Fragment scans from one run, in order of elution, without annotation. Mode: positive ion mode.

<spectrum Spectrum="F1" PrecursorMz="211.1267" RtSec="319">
<mz_array>70.032 72.011 86.066 98.031 110.032 114.064 127.060 138.104 139.108 153.043 154.051 155.132 183.128 211.126</mz_array>
<intensity_array>79 13 24 79 14 56 12 79 12 13 100 20 41 88</intensity_array>
</spectrum>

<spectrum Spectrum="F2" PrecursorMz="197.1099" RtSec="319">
<mz_array>70.032 72.048 98.031 100.047 112.000 124.086 126.051 137.048 141.115 153.041 154.051 169.112 180.081 197.109</mz_array>
<intensity_array>38 14 55 10 13 53 5 8 18 13 100 27 9 54</intensity_array>
</spectrum>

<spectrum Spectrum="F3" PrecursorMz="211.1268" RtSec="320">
<mz_array>70.032 72.012 86.066 98.031 111.998 114.064 127.060 138.104 153.043 154.050 155.131 183.130 194.096 211.127</mz_array>
<intensity_array>80 12 28 100 8 35 10 72 12 98 10 34 9 66</intensity_array>
</spectrum>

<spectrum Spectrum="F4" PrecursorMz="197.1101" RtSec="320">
<mz_array>70.031 72.048 98.030 100.046 110.034 124.086 135.065 141.116 153.042 154.051 169.112 180.082 195.092 197.109</mz_array>
<intensity_array>33 9 51 12 5 39 5 16 17 100 34 7 6 40</intensity_array>
</spectrum>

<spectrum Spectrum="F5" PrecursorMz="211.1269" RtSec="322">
<mz_array>70.032 86.065 98.030 111.998 114.064 127.062 137.048 138.103 153.042 154.051 166.100 183.129 194.098 211.127</mz_array>
<intensity_array>61 33 100 9 48 11 11 63 14 88 12 47 9 92</intensity_array>
</spectrum>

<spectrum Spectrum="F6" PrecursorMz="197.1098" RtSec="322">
<mz_array>70.032 72.048 98.031 99.033 100.046 124.087 126.053 127.062 141.115 153.042 154.051 155.054 169.113 197.109</mz_array>
<intensity_array>36 24 84 6 11 38 5 7 17 16 100 10 43 66</intensity_array>
</spectrum>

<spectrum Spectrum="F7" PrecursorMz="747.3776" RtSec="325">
<mz_array>195.065 211.061 353.148 489.279 517.274 518.282 534.276 537.300 568.281 569.288 583.254 691.312 730.372 747.377</mz_array>
<intensity_array>2 3 1 2 1 2 1 3 3 1 1 3 2 100</intensity_array>
</spectrum>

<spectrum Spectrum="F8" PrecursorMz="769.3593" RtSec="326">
<mz_array>543.253 556.259 558.273 559.275 574.274 575.270 576.289 590.272 695.284 751.351 752.354 753.361 754.355 769.360</mz_array>
<intensity_array>5 7 18 7 5 4 2 2 2 17 34 15 6 100</intensity_array>
</spectrum>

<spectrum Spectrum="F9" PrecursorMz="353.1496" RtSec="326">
<mz_array>83.020 130.976 148.988 223.034 351.171 353.146</mz_array>
<intensity_array>5 6 16 5 4 100</intensity_array>
</spectrum>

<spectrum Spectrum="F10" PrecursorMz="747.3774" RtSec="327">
<mz_array>195.066 211.062 353.148 489.281 517.275 518.282 520.296 537.301 568.283 583.252 691.316 730.374 731.379 747.378</mz_array>
<intensity_array>2 2 1 1 1 2 1 2 3 1 2 2 1 100</intensity_array>
</spectrum>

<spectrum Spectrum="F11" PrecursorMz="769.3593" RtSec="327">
<mz_array>509.463 543.257 556.258 557.269 558.273 559.273 574.273 590.264 751.347 752.356 753.358 754.356 755.362 769.359</mz_array>
<intensity_array>3 4 9 3 14 7 7 3 18 29 17 7 4 100</intensity_array>
</spectrum>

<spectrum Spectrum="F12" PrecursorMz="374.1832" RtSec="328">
<mz_array>130.977 149.072 153.013 211.062 223.031 344.153 349.670 350.166 358.170 358.669 359.172 365.683 366.184 374.182</mz_array>
<intensity_array>16 25 10 10 22 13 9 15 100 55 18 54 23 88</intensity_array>
</spectrum>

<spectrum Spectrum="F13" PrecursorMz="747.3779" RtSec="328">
<mz_array>195.064 211.063 315.094 353.147 371.160 518.279 534.275 537.299 538.305 568.290 691.309 692.316 730.371 747.377</mz_array>
<intensity_array>3 3 1 2 1 2 2 3 1 3 2 1 3 100</intensity_array>
</spectrum>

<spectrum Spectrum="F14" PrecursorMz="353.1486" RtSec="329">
<mz_array>130.976 197.112 267.105 353.147</mz_array>
<intensity_array>12 7 5 100</intensity_array>
</spectrum>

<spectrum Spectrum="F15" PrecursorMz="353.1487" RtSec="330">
<mz_array>197.113 267.105 353.148</mz_array>
<intensity_array>5 5 100</intensity_array>
</spectrum>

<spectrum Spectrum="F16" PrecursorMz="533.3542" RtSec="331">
<mz_array>130.976 278.165 291.079 311.283 404.200 421.223 422.224 531.247 531.364 533.354</mz_array>
<intensity_array>4 3 3 10 4 15 3 3 5 100</intensity_array>
</spectrum>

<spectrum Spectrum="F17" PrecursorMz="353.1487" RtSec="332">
<mz_array>130.981 148.988 150.063 351.171 351.192 351.240 353.147</mz_array>
<intensity_array>5 9 5 5 5 11 100</intensity_array>
</spectrum>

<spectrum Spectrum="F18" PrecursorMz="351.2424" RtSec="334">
<mz_array>130.976 148.987 167.002 194.096 349.273 351.242</mz_array>
<intensity_array>100 33 40 51 38 92</intensity_array>
</spectrum>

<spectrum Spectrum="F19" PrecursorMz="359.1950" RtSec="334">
<mz_array>119.059 131.060 133.077 138.997 147.059 153.014 161.075 162.084 179.033 193.048 195.065 196.067 343.163 344.171</mz_array>
<intensity_array>8 9 15 46 10 28 11 22 11 8 100 14 32 11</intensity_array>
</spectrum>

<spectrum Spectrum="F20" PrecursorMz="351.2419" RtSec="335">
<mz_array>130.976 249.098 304.250 349.271 351.242</mz_array>
<intensity_array>27 16 16 25 100</intensity_array>
</spectrum>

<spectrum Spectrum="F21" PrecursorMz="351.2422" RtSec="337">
<mz_array>124.059 148.989 349.188 351.245</mz_array>
<intensity_array>22 30 34 100</intensity_array>
</spectrum>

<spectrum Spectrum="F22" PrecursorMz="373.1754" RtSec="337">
<mz_array>133.077 138.997 149.072 153.014 161.075 162.082 177.071 178.077 179.087 193.048 195.065 196.067 209.044 373.176</mz_array>
<intensity_array>13 41 14 33 25 29 15 11 15 9 100 16 8 36</intensity_array>
</spectrum>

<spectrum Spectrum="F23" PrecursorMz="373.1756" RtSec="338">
<mz_array>133.077 138.997 149.073 153.014 161.074 162.082 177.070 178.078 179.086 181.047 193.049 195.065 196.069 373.175</mz_array>
<intensity_array>16 46 17 31 21 28 11 14 18 8 9 100 17 34</intensity_array>
</spectrum>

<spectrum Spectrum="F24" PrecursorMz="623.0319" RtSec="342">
<mz_array>289.931 331.944 351.950 393.964 413.969 415.967 455.983 457.978 475.990 477.985 540.004 541.007 558.015 623.032</mz_array>
<intensity_array>5 11 7 20 12 13 16 6 18 34 91 8 27 100</intensity_array>
</spectrum>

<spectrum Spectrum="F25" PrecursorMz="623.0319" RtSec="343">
<mz_array>289.932 331.944 351.951 393.963 413.970 415.967 455.983 457.979 475.990 477.985 540.004 541.007 558.014 623.031</mz_array>
<intensity_array>6 12 9 24 14 13 19 5 22 38 100 10 32 96</intensity_array>
</spectrum>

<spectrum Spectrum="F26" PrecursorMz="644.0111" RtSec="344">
<mz_array>363.169 364.165 419.229 644.011</mz_array>
<intensity_array>21 6 5 100</intensity_array>
</spectrum>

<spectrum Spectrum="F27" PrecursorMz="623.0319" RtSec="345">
<mz_array>289.931 331.944 351.951 393.964 413.971 415.966 455.983 457.978 475.990 477.985 540.004 541.007 558.014 623.031</mz_array>
<intensity_array>6 11 7 19 12 12 18 5 20 36 97 9 30 100</intensity_array>
</spectrum>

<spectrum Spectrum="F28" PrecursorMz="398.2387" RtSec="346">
<mz_array>396.226 398.239</mz_array>
<intensity_array>8 100</intensity_array>
</spectrum>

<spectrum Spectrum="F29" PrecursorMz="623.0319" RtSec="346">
<mz_array>289.931 331.944 351.951 393.964 413.971 415.967 455.983 457.978 475.990 477.985 540.004 541.008 558.015 623.032</mz_array>
<intensity_array>7 13 8 23 15 14 19 7 24 37 100 10 34 99</intensity_array>
</spectrum>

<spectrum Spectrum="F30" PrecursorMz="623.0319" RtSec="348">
<mz_array>289.931 331.944 351.951 393.964 413.971 415.966 455.983 457.978 475.989 477.985 540.004 541.007 558.015 623.032</mz_array>
<intensity_array>6 11 7 19 13 12 18 5 21 32 96 10 30 100</intensity_array>
</spectrum>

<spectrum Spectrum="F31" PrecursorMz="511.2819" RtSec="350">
<mz_array>171.043 207.118 234.053 235.058 252.064 253.067 256.248 299.182 300.194 327.128 328.131 509.316 509.452 511.284</mz_array>
<intensity_array>22 8 100 27 28 4 15 5 5 39 9 5 7 9</intensity_array>
</spectrum>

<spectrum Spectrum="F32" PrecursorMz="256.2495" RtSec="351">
<mz_array>88.045 102.063 116.080 130.096 144.113 155.040 172.148 195.097 214.201 229.041 256.249</mz_array>
<intensity_array>9 11 3 1 1 3 2 2 1 2 100</intensity_array>
</spectrum>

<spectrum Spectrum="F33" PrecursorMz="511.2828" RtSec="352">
<mz_array>171.041 207.120 234.053 235.059 252.065 256.254 257.250 283.251 299.182 300.190 327.130 509.266 509.449 511.280</mz_array>
<intensity_array>29 10 100 25 46 13 5 16 8 8 13 5 7 19</intensity_array>
</spectrum>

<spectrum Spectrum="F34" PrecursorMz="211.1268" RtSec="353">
<mz_array>70.032 86.065 98.031 114.064 127.060 138.104 139.107 153.044 154.050 155.056 155.132 166.102 183.130 211.127</mz_array>
<intensity_array>61 35 93 39 10 76 13 14 100 14 22 16 33 87</intensity_array>
</spectrum>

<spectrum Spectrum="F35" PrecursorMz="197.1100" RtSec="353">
<mz_array>70.032 72.048 98.031 100.048 109.052 124.085 141.116 152.084 153.044 154.052 155.058 169.112 195.092 197.110</mz_array>
<intensity_array>56 12 83 15 6 45 30 10 25 100 7 42 11 47</intensity_array>
</spectrum>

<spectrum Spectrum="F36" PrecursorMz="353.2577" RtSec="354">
<mz_array>94.988 95.055 98.956 351.173 351.207 353.257</mz_array>
<intensity_array>23 29 100 24 31 31</intensity_array>
</spectrum>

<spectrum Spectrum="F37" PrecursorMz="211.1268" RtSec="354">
<mz_array>70.031 72.010 86.066 98.031 114.063 138.104 153.042 154.051 155.055 155.133 166.102 183.129 194.099 211.126</mz_array>
<intensity_array>61 7 29 100 33 62 9 74 9 11 10 28 7 75</intensity_array>
</spectrum>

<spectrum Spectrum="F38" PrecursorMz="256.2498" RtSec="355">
<mz_array>74.026 88.045 100.046 102.063 103.064 114.065 116.080 121.075 130.098 144.113 172.146 183.034 214.199 256.249</mz_array>
<intensity_array>2 9 1 12 1 1 4 1 3 2 1 1 1 100</intensity_array>
</spectrum>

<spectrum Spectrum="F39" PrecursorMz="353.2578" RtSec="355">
<mz_array>98.955 130.974 267.103 351.206 353.256</mz_array>
<intensity_array>93 18 17 16 100</intensity_array>
</spectrum>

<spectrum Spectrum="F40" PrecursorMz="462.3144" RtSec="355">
<mz_array>238.053 333.158 350.185 351.188 352.200 353.202 462.314</mz_array>
<intensity_array>1 1 14 3 2 1 100</intensity_array>
</spectrum>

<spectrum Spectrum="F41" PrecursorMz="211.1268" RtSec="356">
<mz_array>70.031 72.011 86.066 98.031 114.064 138.103 139.107 150.045 153.043 154.051 155.131 166.101 183.129 211.127</mz_array>
<intensity_array>63 15 30 71 29 100 9 8 18 95 17 8 53 89</intensity_array>
</spectrum>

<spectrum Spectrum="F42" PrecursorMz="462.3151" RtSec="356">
<mz_array>238.053 299.051 333.161 350.185 351.190 352.197 462.314</mz_array>
<intensity_array>1 1 1 13 3 1 100</intensity_array>
</spectrum>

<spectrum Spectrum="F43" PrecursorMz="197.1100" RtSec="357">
<mz_array>70.032 72.048 98.030 100.047 124.086 125.089 137.046 141.116 153.043 154.052 169.112 180.081 195.093 197.110</mz_array>
<intensity_array>67 12 67 15 35 6 7 9 14 100 42 6 7 50</intensity_array>
</spectrum>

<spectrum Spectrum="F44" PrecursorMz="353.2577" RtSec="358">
<mz_array>86.073 98.954 121.076 332.214 351.212 353.258</mz_array>
<intensity_array>14 100 13 16 14 53</intensity_array>
</spectrum>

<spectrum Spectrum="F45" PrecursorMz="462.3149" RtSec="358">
<mz_array>220.040 238.056 333.157 350.185 351.189 352.200 459.350 462.314</mz_array>
<intensity_array>1 1 1 11 3 1 1 100</intensity_array>
</spectrum>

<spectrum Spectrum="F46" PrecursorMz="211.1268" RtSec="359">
<mz_array>70.032 72.012 86.066 98.031 110.033 114.064 127.061 138.104 150.043 154.051 155.055 155.132 183.130 211.127</mz_array>
<intensity_array>77 17 50 100 12 59 10 80 12 80 13 20 44 99</intensity_array>
</spectrum>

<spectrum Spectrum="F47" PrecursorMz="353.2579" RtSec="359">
<mz_array>95.055 98.956 113.030 353.257</mz_array>
<intensity_array>12 100 7 31</intensity_array>
</spectrum>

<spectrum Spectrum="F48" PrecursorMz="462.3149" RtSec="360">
<mz_array>333.160 350.186 351.188 459.304 459.351 462.315</mz_array>
<intensity_array>1 12 3 1 1 100</intensity_array>
</spectrum>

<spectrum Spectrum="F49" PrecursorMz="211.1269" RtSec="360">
<mz_array>70.031 72.013 86.065 98.031 114.064 127.061 138.104 150.044 153.045 154.051 155.130 183.130 194.100 211.127</mz_array>
<intensity_array>78 10 44 94 31 9 78 7 10 100 14 26 7 94</intensity_array>
</spectrum>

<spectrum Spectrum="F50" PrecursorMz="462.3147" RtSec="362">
<mz_array>217.031 299.050 333.157 350.184 351.187 352.202 459.302 459.349 462.315</mz_array>
<intensity_array>1 1 1 12 3 2 1 1 100</intensity_array>
</spectrum>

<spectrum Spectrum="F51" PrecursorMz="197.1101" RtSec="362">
<mz_array>70.032 72.048 98.031 100.047 112.000 124.086 141.115 153.043 154.051 155.055 169.112 180.083 195.096 197.111</mz_array>
<intensity_array>29 11 68 8 8 47 16 19 100 9 29 6 6 43</intensity_array>
</spectrum>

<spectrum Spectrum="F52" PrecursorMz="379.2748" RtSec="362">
<mz_array>148.991 377.263 379.274</mz_array>
<intensity_array>5 5 100</intensity_array>
</spectrum>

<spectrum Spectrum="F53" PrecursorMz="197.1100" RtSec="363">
<mz_array>70.032 72.047 98.031 100.046 111.999 124.086 126.052 141.115 152.085 153.044 154.051 155.056 169.113 197.110</mz_array>
<intensity_array>56 16 54 12 7 64 8 22 6 20 100 9 33 43</intensity_array>
</spectrum>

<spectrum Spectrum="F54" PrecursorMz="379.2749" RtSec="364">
<mz_array>86.067 132.077 171.043 339.222 377.179 377.305 379.273</mz_array>
<intensity_array>5 6 5 5 7 11 100</intensity_array>
</spectrum>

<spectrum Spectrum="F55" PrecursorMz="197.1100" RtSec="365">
<mz_array>70.031 72.048 98.031 100.045 124.086 126.052 127.059 141.116 153.044 154.051 155.056 169.112 180.082 197.109</mz_array>
<intensity_array>45 19 88 14 49 8 6 20 12 100 8 47 7 45</intensity_array>
</spectrum>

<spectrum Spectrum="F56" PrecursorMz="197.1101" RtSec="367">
<mz_array>70.032 72.047 91.023 98.031 100.047 111.999 124.086 141.115 152.084 153.043 154.052 169.112 180.080 197.109</mz_array>
<intensity_array>54 20 6 56 8 8 38 14 7 17 100 36 7 39</intensity_array>
</spectrum>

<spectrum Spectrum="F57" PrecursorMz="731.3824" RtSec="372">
<mz_array>194.983 195.064 211.062 520.299 521.301 537.297 644.009 658.318 675.321 676.320 714.380 715.383 716.379 731.382</mz_array>
<intensity_array>2 1 2 6 2 1 3 1 3 2 6 3 1 100</intensity_array>
</spectrum>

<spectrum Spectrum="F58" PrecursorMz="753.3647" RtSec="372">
<mz_array>250.165 558.277 559.276 753.364</mz_array>
<intensity_array>1 2 1 100</intensity_array>
</spectrum>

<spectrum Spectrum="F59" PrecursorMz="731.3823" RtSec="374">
<mz_array>194.985 195.066 211.062 520.298 521.302 537.303 644.011 658.317 675.318 676.317 714.380 715.381 716.384 731.381</mz_array>
<intensity_array>2 1 2 8 3 1 4 1 4 2 6 4 1 100</intensity_array>
</spectrum>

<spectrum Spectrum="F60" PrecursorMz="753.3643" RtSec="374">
<mz_array>558.277 559.279 736.362 753.363</mz_array>
<intensity_array>2 1 1 100</intensity_array>
</spectrum>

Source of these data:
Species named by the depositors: Skin microbe isolates
Mass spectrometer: impact HD
Sample: extract: SPE HLB, 100% MeOH elution; material: culture extract of skin isolate; setting: human skin isolate; medium: TSB
Study: Human Skin Microbiome Isolates
Tags: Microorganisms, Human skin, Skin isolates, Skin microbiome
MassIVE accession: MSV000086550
